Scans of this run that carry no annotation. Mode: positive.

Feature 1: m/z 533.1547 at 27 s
large [above 33% of base peak]: [191.0397,200.0436,272.0659,281.0702]
medium [8-33%]: [145.0490,209.0508,261.0266,279.0390,362.0976,399.0799]

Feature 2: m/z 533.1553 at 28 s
large [above 33% of base peak]: [191.0392,200.0447,279.0414,281.0699]
medium [8-33%]: [209.0479,219.0175,272.0631,362.0993,399.0792,441.0918]

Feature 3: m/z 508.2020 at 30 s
large [above 33% of base peak]: [120.0810,166.0867]
medium [8-33%]: [121.0841,149.0591,167.0897]
small [below 8%]: [145.0490,163.0601]

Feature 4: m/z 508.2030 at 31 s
large [above 33% of base peak]: [120.0808,166.0862]
medium [8-33%]: [149.0598,167.0903]
small [below 8%]: [121.0856,131.0477]

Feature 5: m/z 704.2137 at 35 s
large [above 33% of base peak]: [365.1056]
medium [8-33%]: [145.0493,163.0602,203.0530,281.0710,362.0971,366.1086]
small [below 8%]: [127.0394,185.0414,325.1148]

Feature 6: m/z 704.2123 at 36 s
large [above 33% of base peak]: [365.1057]
medium [8-33%]: [145.0492,163.0605,203.0527,281.0718,362.0984,366.1099]
small [below 8%]: [127.0394,185.0415]

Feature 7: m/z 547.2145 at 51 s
large [above 33% of base peak]: [188.0705]
medium [8-33%]: [146.0605,189.0750,205.0976]

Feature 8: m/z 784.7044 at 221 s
large [above 33% of base peak]: [781.4200,784.7026]
medium [8-33%]: [231.1094,385.1553,746.6974,779.0261,782.4235]
small [below 8%]: [345.1409,536.2769,747.0254]

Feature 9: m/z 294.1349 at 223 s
large [above 33% of base peak]: [135.0491,147.0477,163.0304,193.0661,207.0566,233.0681,247.1009,251.0801,270.1147,277.0931]

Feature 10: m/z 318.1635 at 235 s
large [above 33% of base peak]: [149.0116,151.0329,161.0646,181.0378,208.0610,233.0735,234.0707,251.0783]

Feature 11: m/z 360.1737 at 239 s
large [above 33% of base peak]: [360.1736]
medium [8-33%]: [99.0456,163.0281,193.0625,303.1363,305.1543,331.1726,347.1682,357.6638,358.1670]

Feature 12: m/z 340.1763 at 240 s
large [above 33% of base peak]: [99.0456,137.0619]

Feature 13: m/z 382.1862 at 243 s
large [above 33% of base peak]: [382.1872]
medium [8-33%]: [99.0420,251.0805,287.1414,303.1403,305.1551,331.1732,375.1968,379.1791,379.6823]

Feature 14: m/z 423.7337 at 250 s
large [above 33% of base peak]: [89.0594,99.0441,133.0859,305.1563,331.1732,347.1667,349.1795,391.1900,393.2067,401.1911]

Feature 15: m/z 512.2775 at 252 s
large [above 33% of base peak]: [347.0731]
medium [8-33%]: [332.0495,348.0777]
small [below 8%]: [133.0843,333.0530,349.0777,437.2307]

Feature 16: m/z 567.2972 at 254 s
large [above 33% of base peak]: [564.2844,567.2933]
medium [8-33%]: [564.7869,565.2864]
small [below 8%]: [89.0598,133.0856,305.1539,349.1818,393.2053,437.2312]

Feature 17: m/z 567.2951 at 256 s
large [above 33% of base peak]: [564.2847,567.2933]
medium [8-33%]: [133.0849,393.2056,564.7875,565.2872]
small [below 8%]: [89.0601,305.1542,349.1807,437.2317]

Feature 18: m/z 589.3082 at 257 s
large [above 33% of base peak]: [586.2975,589.3062]
medium [8-33%]: [586.7990,587.3001]
small [below 8%]: [89.0598,133.0853,305.1538,349.1786,393.2051,437.2315]

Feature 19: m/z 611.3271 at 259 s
large [above 33% of base peak]: [608.3095,611.3183]
medium [8-33%]: [608.8120,609.3114]
small [below 8%]: [89.0601,133.0849,305.1535,349.1791,393.2062,437.2309]

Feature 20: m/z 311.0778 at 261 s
large [above 33% of base peak]: [108.0439,156.0100,156.0755]
medium [8-33%]: [154.0603,218.0209,245.1010,311.0770]
small [below 8%]: [92.0496,155.0672,173.0566]

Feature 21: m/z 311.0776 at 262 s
large [above 33% of base peak]: [108.0437,156.0100,156.0754]
medium [8-33%]: [92.0493,154.0596,218.0207,245.1006,311.0775]
small [below 8%]: [155.0672,173.0569]

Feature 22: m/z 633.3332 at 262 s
large [above 33% of base peak]: [633.3309]
medium [8-33%]: [630.3227,630.8240,631.3256]
small [below 8%]: [89.0593,133.0848,349.1796,393.2050,437.2313,481.2563]

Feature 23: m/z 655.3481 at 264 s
large [above 33% of base peak]: [655.3439]
medium [8-33%]: [652.3347,652.8365,653.3373]
small [below 8%]: [89.0598,133.0849,349.1798,393.2055,437.2310,481.2563]

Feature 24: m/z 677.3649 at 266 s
large [above 33% of base peak]: [677.3562]
medium [8-33%]: [674.3483,674.8491]
small [below 8%]: [89.0598,133.0846,349.1791,393.2055,437.2307,481.2566,675.3503]

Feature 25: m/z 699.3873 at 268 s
large [above 33% of base peak]: [696.3601,696.8627,697.3632]
medium [8-33%]: [89.0599,133.0850,349.1798,393.2046,437.2311,481.2563,525.2813]

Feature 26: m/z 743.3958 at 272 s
large [above 33% of base peak]: [743.3951]
medium [8-33%]: [133.0845,740.3862,740.8896]
small [below 8%]: [89.0596,393.2072,437.2299,481.2566,525.2831,741.3884]

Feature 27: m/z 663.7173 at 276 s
large [above 33% of base peak]: [89.0596,133.0849,177.1099]
medium [8-33%]: [131.0692,195.1218,239.1471,283.1716,349.1791,437.2307,481.2588]

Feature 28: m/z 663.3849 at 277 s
large [above 33% of base peak]: [89.0601,133.0847]
medium [8-33%]: [177.1095,239.1484,283.1712,349.1790,393.2085,437.2307,481.2571,661.3359]

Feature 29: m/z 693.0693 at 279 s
large [above 33% of base peak]: [357.0910]
medium [8-33%]: [89.0600,133.0851,358.0937]
small [below 8%]: [177.1103]

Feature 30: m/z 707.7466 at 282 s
large [above 33% of base peak]: [89.0605,133.0845]
medium [8-33%]: [177.1107,349.1814,365.1105,371.2291,393.2088,437.2350,481.2652,525.2827]

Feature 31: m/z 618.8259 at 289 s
large [above 33% of base peak]: [477.9865,540.0043,558.0159]
medium [8-33%]: [331.9529,393.9695,413.9767,415.9688,455.9836,475.9906,541.0066]

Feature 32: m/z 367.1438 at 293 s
large [above 33% of base peak]: [367.1441]
medium [8-33%]: [335.1163,351.1108,352.1197]
small [below 8%]: [203.0524,243.0944,323.1163,336.1230,353.1234,365.1026]

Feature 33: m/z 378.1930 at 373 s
large [above 33% of base peak]: [188.0934,191.1070,378.1944]
medium [8-33%]: [189.0976,192.1114]
small [below 8%]: [188.0580]

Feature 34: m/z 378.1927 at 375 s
large [above 33% of base peak]: [188.0937,191.1066,378.1924]
medium [8-33%]: [189.0960,192.1105]

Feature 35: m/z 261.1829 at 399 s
large [above 33% of base peak]: [193.0505]
medium [8-33%]: [131.0014,137.0613,149.0124,149.0614,194.0533]
small [below 8%]: [109.0659,121.0644,165.0559,167.0250]

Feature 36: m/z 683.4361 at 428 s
large [above 33% of base peak]: [683.4365]
small [below 8%]: [184.0751,339.2928,475.2161,524.2736]

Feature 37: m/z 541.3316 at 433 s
large [above 33% of base peak]: [104.1080,485.2666]
medium [8-33%]: [146.9828,339.2895,486.2711,539.3200]
small [below 8%]: [184.0746,475.2092,504.3445,541.3328]

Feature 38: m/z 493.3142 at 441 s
large [above 33% of base peak]: [493.3148]
medium [8-33%]: [207.0652]

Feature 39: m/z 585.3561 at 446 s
large [above 33% of base peak]: [585.3552]
medium [8-33%]: [283.2617,582.3563]
small [below 8%]: [155.0140,321.1254,393.2190,454.2330,457.2318,582.8489,583.3419]

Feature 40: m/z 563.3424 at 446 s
large [above 33% of base peak]: [563.3425]
medium [8-33%]: [283.2656]
small [below 8%]: [133.0869,349.1859,393.2132,435.2220,560.3376,560.8332,561.3348,561.4023]

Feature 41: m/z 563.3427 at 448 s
large [above 33% of base peak]: [563.3393]
medium [8-33%]: [283.2636,432.2160,560.3342,560.8373,561.3976]
small [below 8%]: [277.0963,349.1768,432.7210,435.2187]

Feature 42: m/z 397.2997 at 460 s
large [above 33% of base peak]: [121.0667]
medium [8-33%]: [89.0619,93.0714,122.0699,133.0871,147.0817,165.0931,247.2087,271.1558]
small [below 8%]: [248.2130]

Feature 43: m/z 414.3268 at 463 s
large [above 33% of base peak]: [121.0667,165.0938]
medium [8-33%]: [85.1046,89.0618,135.0822,147.0835,247.2091,262.1522,271.1585,293.1374]

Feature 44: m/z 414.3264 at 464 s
large [above 33% of base peak]: [121.0667,165.0937,271.1586]
medium [8-33%]: [133.0884,135.0821,147.0817,227.1286,247.2060,293.1405,303.1890]

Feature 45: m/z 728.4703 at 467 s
large [above 33% of base peak]: [283.2671]
medium [8-33%]: [133.0888,284.2708,375.2568]
small [below 8%]: [89.0618,177.1150,305.1589,376.2574,437.2444]

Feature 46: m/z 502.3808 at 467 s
large [above 33% of base peak]: [121.0681,133.0897,147.0793,165.0944,247.2104,283.2670,291.2328,499.2361]
medium [8-33%]: [359.2107,500.2402]

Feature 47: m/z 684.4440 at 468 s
large [above 33% of base peak]: [283.2686]
medium [8-33%]: [133.0878,284.2718]
small [below 8%]: [89.0616,177.1137,184.0764,305.1638,375.2566]

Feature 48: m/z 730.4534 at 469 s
large [above 33% of base peak]: [283.2672,730.4512]
medium [8-33%]: [133.0882,284.2697]
small [below 8%]: [89.0624,177.1160,349.1911,375.2565,437.2419,727.9413]

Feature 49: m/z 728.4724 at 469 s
large [above 33% of base peak]: [283.2675]
medium [8-33%]: [89.0621,133.0889,284.2721]
small [below 8%]: [177.1153,349.1889,375.2601,393.2129,437.2436,481.2696]

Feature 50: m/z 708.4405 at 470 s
large [above 33% of base peak]: [283.2676,708.4371]
medium [8-33%]: [133.0878,184.0773,284.2727,365.1102,706.0896,706.4273]
small [below 8%]: [89.0619,706.7628]

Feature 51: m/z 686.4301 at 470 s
large [above 33% of base peak]: [283.2695,686.4246]
medium [8-33%]: [184.0759,284.2720]
small [below 8%]: [89.0631,133.0881,177.1156,437.2461,683.4166,683.9177]

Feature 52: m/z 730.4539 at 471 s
large [above 33% of base peak]: [283.2681,730.4511]
medium [8-33%]: [133.0889,284.2718]
small [below 8%]: [89.0619,177.1150,349.1878,393.2131,481.2704,727.4462]

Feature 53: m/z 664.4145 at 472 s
large [above 33% of base peak]: [283.2679,664.4129]
medium [8-33%]: [133.0902,284.2694]
small [below 8%]: [89.0628,270.3180,393.2209,481.2731,661.4025,661.9001]

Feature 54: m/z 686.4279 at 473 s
large [above 33% of base peak]: [283.2676,686.4247]
medium [8-33%]: [184.0775,284.2694]
small [below 8%]: [89.0620,133.0889,393.2169,525.3016,683.4164,683.9210]

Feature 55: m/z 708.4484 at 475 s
large [above 33% of base peak]: [283.2689,708.4411]
medium [8-33%]: [133.0884,284.2732]
small [below 8%]: [89.0617,184.0768,349.1873,481.2707,705.4339,705.9319]

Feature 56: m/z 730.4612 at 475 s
large [above 33% of base peak]: [283.2691,730.4545]
small [below 8%]: [89.0619,133.0891,177.1164,284.2723,481.2709,525.2996,727.4482,727.9482]

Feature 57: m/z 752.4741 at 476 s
large [above 33% of base peak]: [283.2689,752.4677]
medium [8-33%]: [133.0889,284.2726,749.4606]
small [below 8%]: [177.1153,184.0760,481.2729,749.9611,750.4666]

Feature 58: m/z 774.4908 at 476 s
large [above 33% of base peak]: [283.2697,774.4818]
medium [8-33%]: [133.0891,284.2736]
small [below 8%]: [89.0626,177.1169,184.0777,481.2726,771.4745,771.9761]

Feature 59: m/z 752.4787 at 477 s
large [above 33% of base peak]: [283.2696,752.4689]
medium [8-33%]: [133.0889,284.2729,749.4607]
small [below 8%]: [89.0627,177.1150,481.2740,749.9628,750.4653]

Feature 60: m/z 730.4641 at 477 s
large [above 33% of base peak]: [283.2697,730.4557]
medium [8-33%]: [133.0893,284.2729,727.4459,727.9485]
small [below 8%]: [89.0622,177.1154,437.2459,481.2716]

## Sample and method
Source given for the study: food metagenome
Mass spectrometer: maXis
Method: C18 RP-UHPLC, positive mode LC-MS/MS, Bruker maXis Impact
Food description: coconut vanilla panna cotta
Extract: ethanol
Data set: GFOP - Food - Plate22 grain complex
